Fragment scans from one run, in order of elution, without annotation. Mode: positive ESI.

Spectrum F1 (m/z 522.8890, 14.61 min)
[505.2791,14] / [503.2730,24] / [465.3647,21] / [298.3185,56] / [297.1517,11] / [271.2905,11] / [270.3073,44] / [252.0835,14] / [251.1131,100] / [233.0796,31]

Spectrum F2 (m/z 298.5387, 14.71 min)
[281.3030,66] / [279.2370,26] / [268.2402,28] / [265.1470,30] / [264.0843,31] / [254.1474,100] / [253.2783,49] / [252.9590,76] / [153.0532,43] / [131.1465,36]

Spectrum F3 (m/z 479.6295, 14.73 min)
[463.2915,17] / [462.1180,12] / [461.1618,18] / [435.2569,18] / [366.1561,10] / [349.1760,13] / [310.9962,15] / [251.0633,12] / [227.0645,11] / [197.0670,100]

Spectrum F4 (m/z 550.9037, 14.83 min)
[535.3895,25] / [534.8063,4] / [534.4136,4] / [533.2306,4] / [343.1758,7] / [341.1957,3] / [298.3402,100] / [296.2667,6] / [283.0707,5] / [183.1475,3]

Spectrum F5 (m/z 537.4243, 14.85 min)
[520.3334,6] / [493.3564,8] / [492.4085,8] / [491.3144,33] / [489.2378,3] / [257.0573,7] / [256.0680,13] / [255.1140,100] / [213.0529,8] / [197.0857,22]

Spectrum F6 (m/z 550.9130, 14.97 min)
[535.3654,18] / [534.1707,10] / [533.2681,36] / [505.3668,13] / [503.3179,9] / [465.2516,8] / [393.1206,9] / [343.2357,8] / [298.3456,100] / [296.3665,9]

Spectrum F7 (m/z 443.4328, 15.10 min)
[441.3860,37] / [427.2469,67] / [424.1306,32] / [423.3383,35] / [399.2167,100] / [385.3034,75] / [311.3013,37] / [261.1450,57] / [229.2008,35] / [185.0912,31]

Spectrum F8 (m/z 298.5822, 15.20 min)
[281.1161,16] / [268.2716,34] / [255.0217,54] / [254.1453,15] / [252.0531,73] / [250.7714,41] / [233.0842,100] / [231.1468,37] / [186.0219,40]

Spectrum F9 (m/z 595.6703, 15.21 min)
[578.0489,3] / [577.1832,4] / [385.2620,2] / [333.1804,2] / [314.1385,11] / [313.1436,100] / [273.2076,2] / [271.1580,20] / [256.1179,3] / [255.1252,22]

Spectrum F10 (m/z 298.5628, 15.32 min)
[279.2979,10] / [273.2092,54] / [270.3342,52] / [253.0241,100] / [252.8019,19] / [211.1543,18] / [195.0843,90] / [173.0483,8] / [139.1818,24]

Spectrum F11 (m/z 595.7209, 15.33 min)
[579.2893,4] / [577.2656,11] / [510.2225,3] / [509.1614,2] / [469.1802,4] / [314.1820,13] / [313.1671,100] / [271.1338,20] / [256.1507,3] / [255.1363,31]

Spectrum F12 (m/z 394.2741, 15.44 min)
[375.3118,8] / [335.2283,16] / [323.1976,11] / [322.1789,7] / [269.1759,35] / [268.1364,100] / [267.1507,14] / [211.1229,6] / [199.1194,8] / [134.1106,30]

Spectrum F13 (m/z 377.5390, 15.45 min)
[307.1537,19] / [297.1750,19] / [294.1788,24] / [293.1796,100] / [283.1775,15] / [253.1158,21] / [252.0594,16] / [251.1347,43] / [211.1160,10] / [183.1170,17]

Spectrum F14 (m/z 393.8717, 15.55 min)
[336.2698,7] / [335.2287,16] / [283.1650,5] / [270.1570,7] / [269.1706,35] / [268.1443,100] / [267.1485,22] / [251.0936,8] / [211.0835,6] / [199.1211,9]

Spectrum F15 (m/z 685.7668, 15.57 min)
[683.5166,100] / [679.4005,62] / [667.0853,52] / [666.1405,66] / [643.2033,72] / [639.9003,75] / [639.4944,96] / [623.2441,91] / [600.1146,57] / [515.3315,51]

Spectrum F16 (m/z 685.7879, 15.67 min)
[683.3869,100] / [669.2711,57] / [636.6179,46] / [599.1907,70] / [597.2906,47] / [559.2559,62] / [515.2101,48] / [405.3031,61] / [387.1605,100] / [372.1460,100]

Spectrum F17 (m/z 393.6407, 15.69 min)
[375.2618,7] / [335.2619,10] / [309.2035,5] / [269.1429,27] / [268.1041,100] / [267.1249,14] / [251.1576,8] / [211.1479,6] / [199.0396,6] / [195.1404,6]

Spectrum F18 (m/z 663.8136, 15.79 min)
[609.3640,3] / [608.2703,33] / [607.3074,100] / [553.2121,4] / [552.2759,38] / [551.2557,68] / [543.2812,9] / [496.2702,15] / [495.2484,20] / [481.2617,3]

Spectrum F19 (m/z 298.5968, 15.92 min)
[283.1791,58] / [281.9402,12] / [268.2805,100] / [254.1077,38] / [246.1779,50] / [244.0204,18] / [230.8962,11] / [227.1470,35] / [198.2094,77] / [165.0833,16]

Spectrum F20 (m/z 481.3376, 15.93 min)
[465.2742,3] / [463.1949,2] / [453.2497,3] / [357.1667,2] / [356.1866,23] / [355.1861,100] / [341.1703,1] / [326.1808,2] / [325.1823,12] / [283.1258,2]

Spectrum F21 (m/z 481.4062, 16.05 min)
[465.3145,23] / [464.9660,5] / [463.3482,8] / [453.2820,10] / [435.3952,6] / [399.1124,7] / [356.1726,18] / [355.1987,100] / [325.1344,10] / [283.1129,15]

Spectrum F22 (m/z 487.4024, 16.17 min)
[485.3746,92] / [471.2281,43] / [468.3481,29] / [467.3145,35] / [441.4189,23] / [441.1371,38] / [429.3054,75] / [315.0939,34] / [305.1167,100] / [264.1599,21]

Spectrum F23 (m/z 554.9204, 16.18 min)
[539.3540,4] / [537.2889,7] / [521.4412,6] / [520.3658,28] / [519.3784,100] / [471.4409,7] / [461.3609,22] / [371.1323,5] / [327.1558,5] / [313.0945,7]

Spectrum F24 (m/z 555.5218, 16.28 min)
[539.4068,11] / [537.3552,18] / [520.3767,33] / [519.3740,100] / [511.2575,9] / [471.4066,14] / [461.3873,23] / [371.1731,10] / [327.1031,17] / [273.1577,10]

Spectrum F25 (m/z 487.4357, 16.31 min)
[485.3889,94] / [471.1854,50] / [470.4359,51] / [469.1659,42] / [468.3392,51] / [441.1950,51] / [440.3371,31] / [429.2462,67] / [305.1140,100] / [264.0867,39]

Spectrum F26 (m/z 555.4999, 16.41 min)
[539.4343,15] / [539.2264,17] / [538.3516,11] / [537.3037,22] / [521.5149,15] / [520.3636,27] / [519.4062,100] / [513.2909,17] / [371.1497,22] / [327.2051,13]

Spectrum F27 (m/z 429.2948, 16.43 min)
[427.3249,8] / [411.3689,6] / [410.2735,16] / [409.2819,7] / [371.2016,25] / [343.0981,6] / [311.2441,100] / [309.3018,49] / [301.0454,9] / [261.0395,14]

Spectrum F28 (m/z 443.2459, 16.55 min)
[441.3376,35] / [427.1443,43] / [425.2901,70] / [424.3781,39] / [399.0825,40] / [385.2613,51] / [357.1075,71] / [306.7690,40] / [275.7659,44] / [261.1106,100]

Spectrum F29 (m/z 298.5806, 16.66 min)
[282.2946,3] / [270.3237,5] / [268.2576,100] / [257.3036,77] / [254.1135,23] / [252.7708,18] / [250.7598,2] / [238.2033,10]

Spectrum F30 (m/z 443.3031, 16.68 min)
[441.4323,51] / [425.1324,36] / [424.1789,29] / [399.1657,51] / [397.1564,31] / [385.2006,79] / [367.2405,32] / [357.2137,36] / [275.7637,39] / [261.0923,100]

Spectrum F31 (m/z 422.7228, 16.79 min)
[377.2950,9] / [350.2397,9] / [338.3163,7] / [337.2713,34] / [336.2230,100] / [323.2337,4] / [322.2662,9] / [321.1206,5] / [148.0911,11] / [134.1050,23]

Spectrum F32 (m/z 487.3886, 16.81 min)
[485.3697,100] / [471.1913,27] / [469.3576,51] / [441.2790,26] / [429.3481,72] / [425.2906,42] / [383.2571,35] / [305.1047,98] / [303.1607,48] / [264.2397,41]

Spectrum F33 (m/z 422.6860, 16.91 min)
[378.2938,4] / [377.2715,5] / [351.2115,6] / [350.2522,8] / [337.2442,24] / [336.2462,100] / [322.2094,8] / [321.0669,5] / [148.1385,11] / [134.0740,9]

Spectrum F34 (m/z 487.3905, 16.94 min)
[485.3810,28] / [485.2016,53] / [471.3244,63] / [469.2810,29] / [467.2636,30] / [429.3003,80] / [420.7386,25] / [315.1899,26] / [305.0869,100] / [264.1686,29]

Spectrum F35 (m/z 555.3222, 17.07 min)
[553.1935,48] / [551.3263,44] / [539.3889,74] / [537.2964,49] / [536.4683,34] / [511.1944,66] / [509.3480,42] / [427.2055,40] / [371.2504,100] / [327.2026,65]

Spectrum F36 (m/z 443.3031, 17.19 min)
[426.3700,34] / [425.2231,43] / [399.1127,66] / [398.2274,41] / [385.2533,47] / [357.0875,86] / [355.2896,41] / [315.1136,35] / [311.2139,42] / [261.0679,100]

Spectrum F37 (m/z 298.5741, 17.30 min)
[254.0222,28] / [252.8716,13] / [251.8648,30] / [238.0530,22] / [201.1155,36] / [196.8297,6] / [186.1607,100] / [173.0219,31] / [161.1155,25]

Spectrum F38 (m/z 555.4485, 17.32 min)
[539.3403,69] / [538.4059,46] / [537.3429,73] / [511.2786,78] / [509.3882,31] / [509.1712,41] / [372.1725,30] / [371.1938,100] / [327.1393,61] / [283.2309,43]

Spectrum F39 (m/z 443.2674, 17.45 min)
[427.1990,57] / [425.1873,57] / [385.2341,100] / [374.9473,48] / [357.0292,66] / [317.0853,56] / [311.2199,55] / [310.3646,76] / [275.8062,67] / [261.0823,51]

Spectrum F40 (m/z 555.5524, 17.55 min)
[539.3314,47] / [538.3908,82] / [537.3422,89] / [511.1803,100] / [510.2683,39] / [493.1132,73] / [388.8362,36] / [371.1504,99] / [327.1095,41] / [256.9951,35]

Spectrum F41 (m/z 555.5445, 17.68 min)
[539.2896,100] / [538.3630,26] / [537.2801,35] / [515.2531,37] / [513.2230,45] / [511.1880,24] / [495.3020,20] / [388.7697,25] / [371.1846,80] / [327.0333,22]

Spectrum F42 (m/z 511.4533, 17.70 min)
[495.3303,100] / [494.3921,57] / [493.3812,32] / [467.2010,36] / [466.3168,24] / [327.1905,66] / [283.0829,57] / [228.9538,25] / [227.0229,46] / [220.8945,31]

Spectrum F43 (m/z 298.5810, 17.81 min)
[296.2718,78] / [270.8655,88] / [256.2876,69] / [237.2092,96] / [229.1152,29] / [227.2719,100] / [224.0529,39] / [216.8029,35] / [210.9275,29] / [148.1157,26]

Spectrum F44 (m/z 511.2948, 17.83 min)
[495.2718,100] / [494.4927,25] / [492.3489,30] / [491.3206,26] / [488.4026,19] / [470.2362,26] / [377.2584,24] / [327.2122,56] / [283.1679,38] / [227.0422,40]

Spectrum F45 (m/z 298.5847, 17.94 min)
[281.7676,100] / [280.9280,69] / [280.2422,69] / [279.1247,39] / [276.8983,83] / [261.1476,49] / [254.2335,62] / [215.1191,47] / [155.0209,56] / [138.1125,83]

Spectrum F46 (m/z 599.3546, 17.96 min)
[582.4652,15] / [581.5148,67] / [580.4902,100] / [577.5659,16] / [577.2739,22] / [575.8846,17] / [563.4399,16] / [555.2994,15] / [555.1128,18] / [553.5208,16]

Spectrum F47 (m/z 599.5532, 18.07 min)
[582.3987,25] / [581.5100,28] / [581.3274,31] / [580.8273,17] / [580.4824,100] / [562.4637,28] / [557.3873,8] / [554.4846,13] / [458.1176,9] / [300.1876,9]

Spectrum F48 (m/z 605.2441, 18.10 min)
[603.3102,100] / [588.0527,32] / [586.9290,30] / [586.5446,39] / [585.2179,29] / [583.1390,41] / [559.2787,30] / [545.4744,29] / [422.9273,30] / [211.1467,30]

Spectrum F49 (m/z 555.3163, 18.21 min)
[540.8031,67] / [537.2743,100] / [527.7344,85] / [527.0974,95] / [514.2296,79] / [513.0909,72] / [509.5534,65] / [493.1729,80] / [476.2380,67] / [474.1682,79]

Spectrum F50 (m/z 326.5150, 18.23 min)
[313.1587,53] / [304.8906,37] / [297.3621,26] / [291.1943,60] / [280.0532,30] / [231.0848,51] / [196.0349,53] / [186.1508,100] / [184.2084,34] / [133.0222,25]

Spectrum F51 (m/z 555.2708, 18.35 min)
[539.3979,82] / [537.1996,86] / [536.7728,68] / [527.0231,69] / [511.1681,64] / [510.7061,79] / [509.0966,76] / [495.0307,79] / [475.3836,100] / [377.3097,69]

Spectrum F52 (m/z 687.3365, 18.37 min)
[669.5243,34] / [668.6380,75] / [667.7042,100] / [644.3764,68] / [643.1255,35] / [641.8937,30] / [640.4282,35] / [605.3508,52] / [596.2112,28] / [590.1309,28]

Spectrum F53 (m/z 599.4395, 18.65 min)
[581.1158,93] / [557.4843,61] / [555.2982,95] / [554.9224,57] / [554.6437,56] / [554.0797,47] / [553.5947,66] / [552.6254,100] / [551.6354,55] / [525.9919,48]

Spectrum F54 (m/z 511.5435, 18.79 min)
[509.9985,56] / [503.2755,67] / [494.7417,56] / [489.9889,51] / [467.0569,56] / [463.8096,50] / [453.1568,56] / [437.1032,100] / [436.1310,49] / [413.2664,53]

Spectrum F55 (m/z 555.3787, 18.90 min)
[533.5232,45] / [526.6774,51] / [522.9504,57] / [514.4004,48] / [511.2782,100] / [510.6027,74] / [509.7515,82] / [502.0588,55] / [493.2212,49] / [455.2711,46]

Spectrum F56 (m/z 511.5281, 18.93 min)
[494.9710,70] / [492.1760,47] / [491.9032,47] / [490.2034,75] / [487.7534,51] / [486.2764,57] / [467.1766,100] / [464.8330,79] / [453.1900,66] / [450.5277,55]

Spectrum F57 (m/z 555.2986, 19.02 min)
[544.6191,31] / [534.1761,31] / [532.1312,39] / [511.2904,100] / [510.6918,33] / [509.7238,44] / [508.7894,32] / [496.0906,33] / [492.8578,59] / [492.0547,47]

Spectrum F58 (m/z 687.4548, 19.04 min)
[667.5486,100] / [659.7718,40] / [650.6469,67] / [646.3970,25] / [637.4280,63] / [598.4902,26] / [595.5221,23] / [574.5855,27] / [507.1154,30] / [496.2401,29]

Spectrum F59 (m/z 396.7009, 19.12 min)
[380.3065,63] / [379.3629,65] / [378.4190,75] / [377.1470,42] / [363.2531,100] / [337.3008,43] / [271.1487,58] / [269.1084,53] / [255.1640,53] / [253.1238,65]

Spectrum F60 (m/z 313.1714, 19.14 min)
[295.9878,83] / [257.1798,76] / [252.9904,41] / [238.9037,52] / [225.9593,56] / [223.0488,71] / [163.1469,49] / [153.0843,55] / [123.1101,39] / [109.1227,100]

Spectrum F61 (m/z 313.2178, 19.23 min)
[297.7096,28] / [270.9284,54] / [257.7105,70] / [257.1811,100] / [241.2406,41] / [239.1525,64] / [199.0534,43] / [184.1982,70] / [145.1468,66] / [107.0557,42]

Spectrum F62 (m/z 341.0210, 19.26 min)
[324.0532,60] / [322.2244,45] / [304.1469,100] / [286.0842,56] / [267.3344,35] / [265.1211,67] / [263.1153,48] / [247.0995,61] / [243.1618,50] / [116.0841,43]

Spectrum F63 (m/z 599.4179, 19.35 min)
[591.7414,68] / [576.9620,100] / [575.1479,76] / [574.7720,70] / [571.8658,56] / [559.9905,60] / [559.2093,58] / [557.4308,54] / [554.1156,46] / [518.9955,86]

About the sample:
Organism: Fungi
Instrument: amaZon X
Preparation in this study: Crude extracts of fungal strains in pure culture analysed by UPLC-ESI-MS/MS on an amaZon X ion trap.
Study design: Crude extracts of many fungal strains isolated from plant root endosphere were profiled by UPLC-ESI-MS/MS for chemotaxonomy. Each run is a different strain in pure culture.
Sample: material: crude extract of pure fungal culture; setting: root endosphere isolate; method: UPLC-ESI-MS/MS, amaZon X
Data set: Metabolomics-based chemotaxonomy of root endophytic fungi - UPLC-ESI-MS/MS dataset
